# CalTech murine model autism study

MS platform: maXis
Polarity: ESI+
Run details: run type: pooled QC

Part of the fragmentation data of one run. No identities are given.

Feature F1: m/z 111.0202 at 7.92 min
106.0154   17
100.0136   11
99.0110   31
98.0125   9
97.0096   100
96.0096   38
88.0046   31
87.0046   92
79.0187   8
77.9923   9

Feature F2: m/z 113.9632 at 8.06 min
113.9633   100
99.0053   13

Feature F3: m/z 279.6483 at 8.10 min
270.1196   22
256.9582   27
240.1021   100
198.9676   31
186.9466   22
184.0736   95
162.9463   21
154.9457   19
125.0002   48
104.1090   26

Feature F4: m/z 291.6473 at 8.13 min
259.9473   47
250.9400   46
240.1019   100
216.9777   65
184.0716   96
180.9588   47
136.9302   48
131.0039   70
124.9996   61
104.1100   59

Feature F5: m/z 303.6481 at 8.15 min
240.1030   100
198.9675   36
184.0734   97
175.1192   37
125.0067   42
121.0618   28
113.0612   36
112.9925   31
104.1053   31
88.0423   44

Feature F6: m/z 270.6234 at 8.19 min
265.1354   43
228.9746   48
217.0852   44
204.1220   48
192.9540   39
190.9608   45
154.9434   71
136.9336   86
135.0112   43
118.9191   100

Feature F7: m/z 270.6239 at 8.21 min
252.0543   33
245.1465   34
228.9815   26
210.9638   34
193.0066   29
172.9501   38
136.9303   100
118.9196   95
105.0934   32
98.9762   25

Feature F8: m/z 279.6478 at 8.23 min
254.9927   27
224.1111   26
222.0227   45
184.0747   97
172.9564   26
136.9324   76
130.9990   38
124.9989   34
118.9220   48
104.1085   100

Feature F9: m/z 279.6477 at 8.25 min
271.1069   59
221.1883   65
215.9276   100
184.0736   89
167.0412   100
136.9338   96
133.0633   76
125.0013   57
119.0616   59
101.9631   69

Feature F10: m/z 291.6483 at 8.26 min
284.1284   41
198.9703   85
198.1407   44
184.0704   90
161.0287   50
136.9296   56
118.9183   48
106.0457   45
104.1058   100
79.0548   40

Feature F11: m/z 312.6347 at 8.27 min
303.1302   26
302.1410   17
258.1074   30
242.9245   19
240.1057   31
214.9429   33
184.0744   100
157.0018   18
104.1030   24
91.0523   22

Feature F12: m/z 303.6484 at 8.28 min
287.1428   37
249.0867   39
212.2359   38
197.0356   35
162.0402   34
145.1018   39
136.9305   100
118.9216   81
91.0552   42
88.0394   67
